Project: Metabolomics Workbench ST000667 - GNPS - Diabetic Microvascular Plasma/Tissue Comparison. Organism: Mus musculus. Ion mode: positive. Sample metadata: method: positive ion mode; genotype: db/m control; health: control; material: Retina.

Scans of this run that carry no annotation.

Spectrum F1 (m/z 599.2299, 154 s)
{"mz": [119.0866,226.9882,361.0627,395.2422,439.1055,479.1493,557.1863,599.2252],
 "int": [6,10,2,12,2,11,100,22]}

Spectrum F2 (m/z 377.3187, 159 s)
{"mz": [81.0719,98.9759,123.1169,172.9423,195.0371,214.9498,214.9595,230.2492,256.1528,256.7461,256.9629,274.9740,316.9846,317.0240,335.0075,335.2672,340.7715,377.3162],
 "int": [2,6,9,2,4,3,2,2,4,2,100,29,1,8,7,1,5,82]}

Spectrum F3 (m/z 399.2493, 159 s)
{"mz": [57.0696,59.0564,59.0634,98.9866,145.9164,192.8710,199.0662,199.0765,214.9560,256.9548,256.9695,299.1624,338.9680,356.9881,399.2449],
 "int": [5,3,7,7,1,3,18,17,5,3,16,65,91,7,100]}

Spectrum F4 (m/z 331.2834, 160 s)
{"mz": [91.0554,92.0579,95.0885,116.9699,149.0245,150.0261,205.0864,206.0914,239.2345,254.2149,254.2230,273.0205,313.2543,313.2679,313.2955,314.1534,314.2725,331.2807],
 "int": [100,68,25,14,85,56,49,25,40,26,34,21,30,57,23,61,11,31]}

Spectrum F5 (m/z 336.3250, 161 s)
{"mz": [55.0551,95.0872,97.0981,135.1185,147.1168,161.1306,163.1460,216.9488,239.0500,301.2861,319.2942,336.3203],
 "int": [23,5,19,22,21,18,12,28,22,17,73,100]}

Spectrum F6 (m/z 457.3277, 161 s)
{"mz": [59.0643,148.8824,256.9717,311.0164,314.9933,396.9912,457.3338],
 "int": [4,1,3,1,2,14,100]}

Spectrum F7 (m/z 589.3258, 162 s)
{"mz": [59.0637,201.0468,380.9290,395.0797,589.3229],
 "int": [27,11,15,56,100]}

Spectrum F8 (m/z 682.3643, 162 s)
{"mz": [581.2548,637.2995,637.3181,682.3585],
 "int": [9,5,22,100]}

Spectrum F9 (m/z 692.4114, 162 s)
{"mz": [119.0873,217.0146,295.1263,407.2458,545.2476,563.2580,563.2906,675.3738,675.4008],
 "int": [50,7,13,15,23,70,6,66,100]}

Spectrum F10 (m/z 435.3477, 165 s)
{"mz": [149.0183,154.1230,195.0398,234.9629,314.9893,333.0108,353.2336,353.2598,356.9384,374.9201,374.9378,374.9775,375.0048,375.2276,392.9518,399.3296,400.3243,417.3295],
 "int": [8,8,9,10,100,12,28,12,20,16,20,16,20,12,29,13,30,63]}

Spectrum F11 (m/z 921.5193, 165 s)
{"mz": [119.0856,123.1177,149.1355,159.1177,161.0952,175.1454,177.1599,193.1591,215.1752,267.2146,285.2197,785.2908,786.3075,799.0943,904.3823,921.5135],
 "int": [1,1,1,1,19,5,1,2,2,6,92,4,18,4,100,32]}

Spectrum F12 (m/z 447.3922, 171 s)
{"mz": [59.0640,116.9677,123.1158,195.0363,253.0875,280.9619,298.9746,308.2557,326.9904,352.1822,361.0008,371.0545,374.3004,387.2855,389.0573,389.0685,430.3774,447.3936],
 "int": [5,6,5,40,26,3,7,3,2,2,2,9,20,2,2,5,3,100]}

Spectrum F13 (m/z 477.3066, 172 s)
{"mz": [59.0631,116.9695,123.1166,195.0366,196.0347,234.8962,284.9966,366.9350,370.8886,372.9503,404.3534,404.3718,414.9492,416.9483,416.9858,432.9328,459.3429,477.3064],
 "int": [20,4,4,19,4,4,3,4,2,16,4,2,7,10,9,16,8,100]}

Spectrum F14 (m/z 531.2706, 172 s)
{"mz": [59.0651,119.0864,128.9540,133.0631,135.0783,195.0381,263.1187,307.1213,350.8882,367.0161,382.9855,390.9673,397.1985,411.1731,469.0105,471.3179,531.2653],
 "int": [6,64,4,13,4,5,13,2,9,9,7,12,13,10,8,15,100]}

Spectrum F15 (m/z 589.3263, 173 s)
{"mz": [59.0627,59.0764,201.0399,395.0712,422.9365,464.9193,468.9494,531.2899,589.3265],
 "int": [26,5,4,14,6,4,2,9,100]}

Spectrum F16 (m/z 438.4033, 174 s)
{"mz": [59.0630,60.0676,89.0625,116.9697,133.0865,149.0204,177.0981,177.1143,195.0413,232.9847,239.1469,256.9651,257.9676,361.2031,385.3020,385.3202,421.3133,421.3459],
 "int": [18,2,7,2,26,2,4,6,7,4,100,4,2,3,2,6,6,31]}

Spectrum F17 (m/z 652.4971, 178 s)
{"mz": [133.0835,177.1112,184.0742,309.2782,353.2980,409.2722,579.2139,592.2805,617.4333,634.4254,635.4667,635.4948,652.4993],
 "int": [3,3,2,75,1,2,3,3,2,3,21,3,100]}

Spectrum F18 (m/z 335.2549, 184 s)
{"mz": [59.0606,116.9666,195.0368,214.9912,232.9729,256.9639,274.9467,274.9781,316.8907,335.2585],
 "int": [1,2,17,1,1,23,4,9,1,100]}

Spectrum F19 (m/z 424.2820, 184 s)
{"mz": [59.0649,89.0600,133.0850,149.0203,230.2376,237.1450,239.1470,266.1447,266.1567,275.8871,388.3209,407.3304,422.2643,424.2791],
 "int": [5,5,8,10,6,33,25,5,14,5,6,8,8,100]}

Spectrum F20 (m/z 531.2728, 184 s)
{"mz": [119.0858,123.1149,133.0652,135.0823,229.1265,256.9650,307.1183,322.9097,346.8762,359.9023,380.9184,390.9744,397.1896,397.1969,410.9787,411.1890,424.9402,531.2734],
 "int": [50,4,16,4,4,5,10,7,7,7,7,11,6,8,8,6,4,100]}

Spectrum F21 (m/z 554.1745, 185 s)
{"mz": [73.0475,207.0309,223.0626,225.0456,265.0217,266.9990,268.9767,281.0511,285.0116,297.0817,299.0591,341.0186,355.0695,371.1010,445.1217,519.1281,537.1517,554.1747],
 "int": [3,9,29,4,2,17,4,23,5,8,4,3,79,100,3,6,5,20]}

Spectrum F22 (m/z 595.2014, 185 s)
{"mz": [59.0618,195.0334,256.9679,307.1089,355.0725,366.8662,384.9007,401.1912,414.9250,414.9538,426.8727,472.9204,472.9818,488.8727,534.9774,535.0467,536.4833,595.1985],
 "int": [43,3,3,2,2,2,3,2,2,1,2,1,1,1,2,3,2,100]}

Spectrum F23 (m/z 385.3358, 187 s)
{"mz": [59.0627,59.0761,81.0717,107.0870,123.1178,163.1487,177.0070,219.0486,220.9661,221.0207,298.9892,304.2355,322.2823,329.3323,348.7903,367.3353,368.2880,385.3322],
 "int": [12,2,5,1,9,1,2,3,2,2,2,2,2,1,2,3,6,100]}

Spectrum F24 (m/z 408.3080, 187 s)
{"mz": [81.0188,136.0700,149.0222,178.1199,179.1258,195.1253,206.1509,221.1753,222.1856,236.1552,249.1699,250.1766,266.1745,362.2999,391.2769,391.3427,406.2919,408.3072],
 "int": [18,9,18,8,6,16,6,77,7,12,7,100,43,26,10,12,25,97]}

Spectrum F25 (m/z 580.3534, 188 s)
{"mz": [116.9685,134.9787,195.0349,580.3607],
 "int": [9,8,100,12]}

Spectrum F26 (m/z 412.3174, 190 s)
{"mz": [57.0719,89.0608,107.0714,149.0214,217.0171,218.0189,232.9826,250.9953,275.2582,293.0028,310.9756,311.0153,352.0421,356.2070,377.3408,395.2600,395.2950,412.3174],
 "int": [3,7,15,4,33,30,7,4,100,11,3,4,8,4,3,6,17,32]}

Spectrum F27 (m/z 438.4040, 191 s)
{"mz": [59.0625,89.0621,133.0840,149.0234,151.0926,177.1099,177.1166,195.0370,195.1221,229.9294,239.1484,247.9725,256.9630,338.2069,403.2573,403.3233,421.3525,438.4092],
 "int": [21,12,21,4,5,3,3,11,7,3,100,4,4,3,6,3,47,23]}

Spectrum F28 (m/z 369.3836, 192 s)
{"mz": [57.0744,324.3262,369.3831],
 "int": [1,93,100]}

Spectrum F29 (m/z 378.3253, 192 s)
{"mz": [81.0718,81.0794,84.0860,93.0728,123.1162,151.0972,195.0349,239.2431,256.9598,257.9679,274.9745,279.0900,284.9762,297.0109,318.2523,341.7858,343.2953,378.3235],
 "int": [2,1,3,1,14,1,1,1,1,1,1,1,1,1,1,1,2,100]}

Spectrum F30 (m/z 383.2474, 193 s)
{"mz": [98.9743,225.1139,323.2254,325.2862,341.2345,359.2339,359.2533,365.3333,383.2498],
 "int": [1,1,100,1,34,1,2,1,19]}
